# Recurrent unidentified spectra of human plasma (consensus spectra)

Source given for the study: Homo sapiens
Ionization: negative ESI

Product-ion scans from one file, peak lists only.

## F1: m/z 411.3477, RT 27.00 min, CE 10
strong (>30%): 411.3473

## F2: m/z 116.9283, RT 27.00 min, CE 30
strong (>30%): 99.9255 116.9282
weak (<5%): 73.0293

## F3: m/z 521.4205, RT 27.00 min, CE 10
strong (>30%): 521.4199
medium (5-30%): 520.4081

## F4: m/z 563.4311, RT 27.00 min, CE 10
strong (>30%): 563.4304
weak (<5%): 562.4908 562.4162 563.5011

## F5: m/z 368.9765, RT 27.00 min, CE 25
strong (>30%): 168.9891 368.9763
medium (5-30%): 218.9860 118.9924

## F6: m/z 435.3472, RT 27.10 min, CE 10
strong (>30%): 435.3471
weak (<5%): 391.3578

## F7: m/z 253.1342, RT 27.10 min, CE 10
strong (>30%): 253.1340
weak (<5%): 238.1108

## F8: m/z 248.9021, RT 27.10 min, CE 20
strong (>30%): 248.9019
weak (<5%): 112.9853

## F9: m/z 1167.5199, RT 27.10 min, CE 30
strong (>30%): 285.1252
medium (5-30%): 253.1354 286.1286
weak (<5%): 241.1354

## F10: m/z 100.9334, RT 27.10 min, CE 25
strong (>30%): 100.9333
medium (5-30%): 83.9306
weak (<5%): 73.0292 59.0135

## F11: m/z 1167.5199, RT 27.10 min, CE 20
strong (>30%): 285.1256
medium (5-30%): 583.2565 411.3486 286.1290 253.1359

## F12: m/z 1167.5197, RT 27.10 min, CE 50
strong (>30%): 285.1254 213.1043 241.1356 253.1356
medium (5-30%): 122.0622 160.0652 96.9611 226.1120 59.0149 121.0543 120.0830 239.1198 286.1285
weak (<5%): 134.0619 225.1042 238.1116 214.1077 393.3380

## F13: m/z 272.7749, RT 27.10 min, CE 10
strong (>30%): 272.7749
weak (<5%): 126.9042

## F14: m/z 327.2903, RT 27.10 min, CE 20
strong (>30%): 327.2901
weak (<5%): 281.2848

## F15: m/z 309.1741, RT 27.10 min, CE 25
strong (>30%): 309.1739
weak (<5%): 96.9603

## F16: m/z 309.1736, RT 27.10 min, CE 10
strong (>30%): 309.1733

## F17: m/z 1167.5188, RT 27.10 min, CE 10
strong (>30%): 583.2546
medium (5-30%): 584.2578 283.1078

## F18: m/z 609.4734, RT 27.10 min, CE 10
strong (>30%): 609.4716
medium (5-30%): 550.4229

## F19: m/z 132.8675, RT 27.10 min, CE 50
strong (>30%): 132.8675
medium (5-30%): 116.9466
weak (<5%): 97.9308 99.9250 93.0007 115.9201 100.9330 76.9695 117.0340 88.9514 93.0340 60.9746 68.9954

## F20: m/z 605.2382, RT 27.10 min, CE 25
strong (>30%): 307.1061 319.1061
medium (5-30%): 605.2377 308.1095 320.1095
weak (<5%): 285.1243

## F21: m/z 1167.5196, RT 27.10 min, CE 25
strong (>30%): 285.1262
medium (5-30%): 253.1365
weak (<5%): 286.1297 411.3496 465.3053 583.2583

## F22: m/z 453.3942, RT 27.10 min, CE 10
strong (>30%): 453.3933
medium (5-30%): 453.3577
weak (<5%): 452.3801 453.2798

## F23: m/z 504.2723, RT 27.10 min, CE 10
strong (>30%): 504.2719
weak (<5%): 279.2323

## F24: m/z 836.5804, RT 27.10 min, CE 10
strong (>30%): 836.5829 776.5586
medium (5-30%): 777.5630

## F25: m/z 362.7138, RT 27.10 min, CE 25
strong (>30%): 362.7138
weak (<5%): 318.9793 168.9887 126.9043

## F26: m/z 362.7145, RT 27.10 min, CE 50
strong (>30%): 362.7141 126.9046
weak (<5%): 255.2328

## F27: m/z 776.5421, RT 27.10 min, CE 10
strong (>30%): 776.5473 716.5208
medium (5-30%): 112.9849 126.9044 717.5244
weak (<5%): 327.2311 329.2473 715.5729 330.2504 68.9950

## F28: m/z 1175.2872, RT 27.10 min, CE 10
strong (>30%): 239.0587 165.0401 313.0774
medium (5-30%): 240.0591 223.0274 314.0779 91.0215 166.0387 241.0550 297.0454 315.0746
weak (<5%): 167.0363

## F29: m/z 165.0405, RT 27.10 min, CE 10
strong (>30%): 165.0405 149.0092
weak (<5%): 121.0291 150.0082

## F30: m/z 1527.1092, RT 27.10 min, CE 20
strong (>30%): 687.5436
medium (5-30%): 688.5473 301.2172 764.5218
weak (<5%): 303.2322 255.2325

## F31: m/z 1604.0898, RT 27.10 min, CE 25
strong (>30%): 301.2171 255.2328
medium (5-30%): 764.5222 480.3095 302.2206 257.2274
weak (<5%): 305.2478 765.5257

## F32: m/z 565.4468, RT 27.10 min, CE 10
strong (>30%): 565.4461
weak (<5%): 564.4331 564.5069

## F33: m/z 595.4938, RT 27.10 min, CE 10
strong (>30%): 595.4929
weak (<5%): 594.4808

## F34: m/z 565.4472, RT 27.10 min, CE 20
strong (>30%): 565.4464
weak (<5%): 315.2537

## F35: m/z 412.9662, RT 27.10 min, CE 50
strong (>30%): 168.9892 118.9925 394.3404
medium (5-30%): 350.3507 218.9860 395.3437 96.9600
weak (<5%): 68.9956

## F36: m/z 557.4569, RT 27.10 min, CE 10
strong (>30%): 557.4565
weak (<5%): 556.4431

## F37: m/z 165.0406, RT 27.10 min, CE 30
strong (>30%): 149.0092
medium (5-30%): 93.0011 91.0219 74.9905
weak (<5%): 150.0081 165.0407

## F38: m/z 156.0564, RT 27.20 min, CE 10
strong (>30%): 156.0563
weak (<5%): 89.0240

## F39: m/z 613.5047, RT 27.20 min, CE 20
strong (>30%): 613.5033
medium (5-30%): 329.2333
weak (<5%): 255.2327 368.9760 319.2272 391.2247 152.9949 193.1226 357.1465 315.2531 221.1538 213.1123

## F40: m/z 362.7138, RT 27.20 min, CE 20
strong (>30%): 362.7138
weak (<5%): 318.9793 168.9887 126.9043

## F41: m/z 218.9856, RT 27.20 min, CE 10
strong (>30%): 218.9855
weak (<5%): 196.9836

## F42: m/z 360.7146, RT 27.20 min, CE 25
strong (>30%): 360.7143 265.1444
medium (5-30%): 196.0740 317.1757 343.1911 248.1053 247.1339 251.1287 195.0662 126.9050 292.1314 235.1339 221.1546 223.0610
weak (<5%): 248.1418 259.1337 233.1182 125.0608 262.1208 163.0762 317.2089

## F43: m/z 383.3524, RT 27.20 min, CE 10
strong (>30%): 383.3524
weak (<5%): 383.1878 382.3319 383.1463

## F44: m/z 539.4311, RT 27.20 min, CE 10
strong (>30%): 539.4305
weak (<5%): 538.4179

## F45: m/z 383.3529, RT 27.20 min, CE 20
strong (>30%): 383.3529
weak (<5%): 383.1886 382.3332 383.1476

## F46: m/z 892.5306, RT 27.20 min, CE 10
strong (>30%): 112.9851

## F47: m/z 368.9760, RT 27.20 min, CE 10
strong (>30%): 368.9756
medium (5-30%): 168.9887
weak (<5%): 218.9855

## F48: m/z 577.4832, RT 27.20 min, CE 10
strong (>30%): 577.4827
medium (5-30%): 576.4712
weak (<5%): 577.2778

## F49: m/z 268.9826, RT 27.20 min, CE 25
strong (>30%): 126.9048 268.9826
medium (5-30%): 118.9922
weak (<5%): 224.8958

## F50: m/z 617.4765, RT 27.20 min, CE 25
strong (>30%): 617.4757
medium (5-30%): 238.0777 78.9595
weak (<5%): 224.0620 335.2205

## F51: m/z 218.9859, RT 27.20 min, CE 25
strong (>30%): 218.9858
weak (<5%): 159.0228 198.9816 125.0602
